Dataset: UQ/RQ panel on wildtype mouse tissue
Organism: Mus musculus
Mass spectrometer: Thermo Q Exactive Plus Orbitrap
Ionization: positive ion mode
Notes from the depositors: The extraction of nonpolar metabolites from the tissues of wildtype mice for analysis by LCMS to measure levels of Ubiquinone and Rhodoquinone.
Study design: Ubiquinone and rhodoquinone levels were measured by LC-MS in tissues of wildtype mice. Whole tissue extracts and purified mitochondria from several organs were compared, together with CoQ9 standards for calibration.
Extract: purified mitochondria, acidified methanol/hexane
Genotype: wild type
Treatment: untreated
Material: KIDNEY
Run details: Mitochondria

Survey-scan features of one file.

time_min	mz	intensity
0.15	808.514	1.8e5
0.15	808.490	1.8e5
0.19	814.527	1.7e5
0.25	808.514	1.9e5
0.30	808.490	2.1e5
0.37	814.523	1.7e5
0.39	808.492	2.6e5
0.47	808.580	1.9e5
0.47	898.725	8.1e5
0.47	924.737	2.3e5
0.47	734.567	1.7e5
0.47	900.739	1.7e6
0.47	815.699	1.4e6
0.47	788.618	8.7e5
0.47	804.553	8.1e5
0.47	872.709	6.4e5
0.47	926.754	5.5e5
0.47	854.569	4.4e5
0.47	874.725	4.3e5
0.47	786.603	2.1e5
0.47	864.599	1.9e5
0.47	830.573	3.3e5
0.48	762.612	3.0e5
0.48	813.679	1.8e5
0.48	744.554	1.2e6
0.48	831.576	1.8e5
0.50	808.514	2.8e5
0.51	982.655	2.5e5
0.51	715.303	1.2e7
0.51	737.285	6.1e6
0.51	953.401	3.4e6
0.51	975.383	3.0e6
0.51	769.231	1.5e6
0.51	615.228	3.4e5
0.51	834.358	3.3e5
0.51	734.275	3.1e5
0.51	956.636	2.9e5
0.51	773.218	2.9e5
0.51	953.901	2.8e5
0.51	623.214	2.3e5
0.51	834.850	1.9e5
0.51	845.347	1.7e5
0.51	753.252	7.6e5
0.51	759.253	1.9e5
0.61	856.527	2.5e5
0.61	884.528	1.8e5
0.63	718.538	9.6e5
0.63	868.477	2.3e5
0.63	774.541	2.0e5
0.64	792.551	1.9e6
0.64	830.580	2.1e5
0.64	726.542	1.8e5
0.64	768.846	2.3e5
0.64	750.542	2.2e5
0.64	822.469	2.0e5
0.65	724.528	2.2e5
0.70	900.738	4.5e5
0.70	816.703	2.8e5
0.70	804.554	2.8e5
0.72	928.591	6.1e5
0.73	887.564	7.4e5
0.73	904.590	1.5e6
0.73	808.496	4.2e5
0.73	911.561	3.3e5
0.74	929.596	3.7e5
0.74	806.502	5.3e5
0.75	814.515	2.0e5
0.75	812.506	2.0e5
0.76	798.540	3.4e5
0.76	790.533	1.7e6
0.76	909.542	2.8e5
0.77	799.544	1.8e5
0.83	776.558	5.1e6
0.84	777.561	2.6e6
0.89	768.321	2.6e5
0.89	768.554	3.3e7
0.89	796.566	8.5e5
0.89	768.264	2.6e5
0.89	751.513	3.8e6
0.89	773.492	8.4e5
0.93	708.490	2.4e5
0.95	664.462	2.9e5
0.97	620.437	3.4e5
1.04	794.566	7.7e5
1.08	795.571	3.5e5
1.19	808.517	4.1e5
1.24	808.517	3.9e5
1.25	808.496	4.2e5
1.32	808.496	4.2e5
1.32	808.517	4.1e5
1.40	831.575	4.2e5
1.41	806.560	2.3e5
1.43	603.532	4.5e5
1.47	767.541	2.1e5
1.48	830.572	7.8e5
1.53	808.496	4.2e5
1.58	604.536	2.0e5
1.58	745.557	2.1e6
1.73	809.500	2.3e5
1.76	876.607	2.4e5
1.78	744.554	4.5e6
1.94	808.496	4.3e5
1.96	860.616	2.8e5
2.03	907.617	2.1e5
2.08	702.544	1.0e6
2.13	808.522	4.0e5
2.15	889.578	2.4e5
2.15	629.548	6.3e5
2.20	781.557	5.6e5
2.21	812.559	1.8e5
2.22	780.554	1.2e6
2.22	906.610	4.7e5
2.22	785.508	2.3e5
2.23	878.621	3.0e5
2.24	753.562	1.8e6
2.31	752.559	3.7e6
2.32	630.553	2.5e5
2.39	784.504	4.7e5
2.48	863.634	2.0e5
2.49	862.626	3.9e5
2.54	808.564	5.5e5
2.59	809.525	1.8e5
2.66	765.562	4.8e5
2.66	814.567	3.1e5
2.66	774.540	3.1e5
2.66	764.557	1.0e6
2.67	619.499	2.0e5
2.68	828.550	1.3e6
2.68	786.518	1.7e5
2.68	809.588	3.2e5
3.57	736.489	1.8e5
3.73	759.222	2.0e5
3.84	700.573	2.4e5
3.88	786.500	2.7e5
3.91	811.525	2.4e5
3.93	701.560	6.7e5
3.93	855.565	2.0e5
3.94	828.549	5.2e6
3.94	804.553	1.2e6
3.94	706.537	4.2e5
3.94	814.557	2.7e5
3.94	838.553	2.4e5
3.95	806.253	4.3e5
3.95	844.524	3.0e5
3.96	806.569	6.9e7
3.96	832.582	4.8e6
3.96	778.575	2.2e6
3.96	790.572	2.1e6
3.96	816.583	1.9e6
3.96	756.556	5.3e5
3.96	806.885	4.1e5
3.96	854.567	3.7e5
3.96	782.569	1.8e7
3.96	780.561	9.3e5
3.96	728.559	9.0e5
3.96	872.709	5.9e5
3.96	766.555	5.8e5
3.96	788.622	5.0e5
3.96	899.730	5.0e5
3.96	785.573	4.2e5
3.96	733.558	3.7e5
3.96	927.758	3.3e5
3.97	815.702	6.6e5
3.98	754.571	6.8e5
3.99	764.533	1.1e6
3.99	836.529	7.2e5
3.99	765.555	4.5e5
3.99	734.566	2.1e5
3.99	621.491	2.0e5
4.00	762.505	5.5e6
4.00	900.739	1.6e6
4.00	732.553	8.2e5
4.00	926.756	5.5e5
4.01	898.725	7.6e5
4.01	703.570	7.3e5
4.01	874.725	4.2e5
4.01	873.713	3.3e5
4.01	758.567	2.7e5
4.01	924.742	2.6e5
4.02	796.583	2.6e5
4.04	836.611	5.7e5
4.05	812.514	8.5e5
4.05	875.731	2.1e5
4.05	814.548	1.7e5
4.06	738.506	3.5e6
4.06	837.631	3.2e5
4.07	746.519	2.7e5
4.09	820.533	1.9e5
4.09	634.452	1.8e5
4.10	788.519	3.9e6
4.10	628.195	3.6e6
4.10	714.507	2.3e5
4.10	722.508	1.8e5
4.13	628.497	1.8e5
4.14	986.715	5.0e5
4.16	672.520	2.2e5
4.18	934.566	2.7e5
4.19	970.720	5.6e5
4.19	620.436	2.8e5
4.19	992.706	2.7e5
